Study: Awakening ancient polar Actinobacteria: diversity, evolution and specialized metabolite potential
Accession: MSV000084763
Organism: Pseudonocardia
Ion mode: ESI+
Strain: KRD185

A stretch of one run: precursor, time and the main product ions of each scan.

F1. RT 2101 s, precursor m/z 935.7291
S (>20%):
639.496	640.499	653.475	654.477	655.491
M (5-20%):
284.066	319.224	335.221	337.235	389.785	641.506	645.230	656.494	657.506

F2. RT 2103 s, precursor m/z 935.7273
S (>20%):
639.496	640.499	653.475
M (5-20%):
257.178	284.066	319.225	389.802	645.226	651.454	654.477	655.491
W (<5%):
329.199	418.670	830.051

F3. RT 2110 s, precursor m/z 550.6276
S (>20%):
284.067	298.347
M (5-20%):
173.099	202.249	252.051	257.136	257.161	299.351	323.723	329.212	389.807	416.905	418.714	448.092

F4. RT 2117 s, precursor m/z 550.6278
S (>20%):
298.347	299.351
M (5-20%):
199.180	202.254	257.248	284.066	373.462	389.793	389.830	400.667	418.693	448.157	472.663
W (<5%):
173.099

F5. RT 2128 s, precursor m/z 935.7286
S (>20%):
639.497	640.500	653.476	654.479	655.491
M (5-20%):
284.066	389.829	641.507	645.386	657.507
W (<5%):
257.186	319.224	329.278	389.799

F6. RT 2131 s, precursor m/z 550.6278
S (>20%):
298.348	299.351
M (5-20%):
202.254	257.071	257.127	284.066	329.270	389.811	418.670	448.169
W (<5%):
296.332	389.792	396.713	537.761

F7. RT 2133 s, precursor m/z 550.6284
S (>20%):
298.347
M (5-20%):
202.253	284.067	299.351	389.802	418.673
W (<5%):
232.204	249.991	257.163	296.330	329.263	373.448	448.166	473.051

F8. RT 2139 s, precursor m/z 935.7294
S (>20%):
639.497	640.500	653.476	654.479
M (5-20%):
284.067	389.771	651.457
W (<5%):
257.134	257.156	333.204	418.708	448.161	645.350	655.486

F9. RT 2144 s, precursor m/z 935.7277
S (>20%):
639.497	640.500	653.475	654.479
M (5-20%):
284.067	333.204	389.805	448.127	645.301	651.456
W (<5%):
319.226	335.186	472.667	655.493

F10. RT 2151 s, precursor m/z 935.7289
S (>20%):
639.497	640.500	653.476	654.478	655.491
M (5-20%):
284.067	319.225	337.236	641.508	656.495	657.508
W (<5%):
333.205	645.257	658.509

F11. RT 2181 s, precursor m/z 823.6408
S (>20%):
284.067	541.386	542.391
M (5-20%):
257.097	325.968	329.246	335.173	389.794	418.675	448.141	483.586	625.518	645.318	806.824

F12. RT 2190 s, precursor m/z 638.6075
S (>20%):
283.264	311.295
M (5-20%):
202.255	284.067	284.267	312.299	389.769
W (<5%):
199.170	252.074	257.164	329.239	334.768	424.510	617.304

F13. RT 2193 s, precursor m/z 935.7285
S (>20%):
639.497	640.501	653.477	654.480	655.492
M (5-20%):
284.067	319.225	335.221	389.809	641.507	656.496	657.507
W (<5%):
337.235	658.508

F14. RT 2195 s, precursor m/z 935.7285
S (>20%):
639.497	640.501	653.476	654.479	655.491
M (5-20%):
284.066	389.805	641.507	657.509
W (<5%):
257.104	319.227	329.229	448.114	645.279

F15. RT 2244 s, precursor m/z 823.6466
S (>20%):
284.067	541.388	542.392
M (5-20%):
252.052	257.133	257.164	389.817	448.091	472.725	537.859	625.515	645.254	716.075	809.028

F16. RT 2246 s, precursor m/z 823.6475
S (>20%):
284.067	541.388	542.391
M (5-20%):
252.052	257.213	329.208	335.232	389.812	448.089	472.729	586.204	625.518	645.242	809.039

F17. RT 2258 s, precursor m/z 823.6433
S (>20%):
541.387	542.391
M (5-20%):
257.121	257.210	284.067	389.763	389.807	418.698	448.109	472.666	595.256	603.539	625.519	645.272

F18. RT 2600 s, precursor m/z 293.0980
S (>20%):
132.066	160.061
M (5-20%):
202.259	247.093	284.067
W (<5%):
89.893	121.063	125.920	199.156	218.153	256.933	257.129	257.181	267.810

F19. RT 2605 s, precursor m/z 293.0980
S (>20%):
132.066	160.061
M (5-20%):
89.894	184.997	247.091	252.048	257.168	257.247	284.066
W (<5%):
118.833	173.138	199.149	237.111	257.967
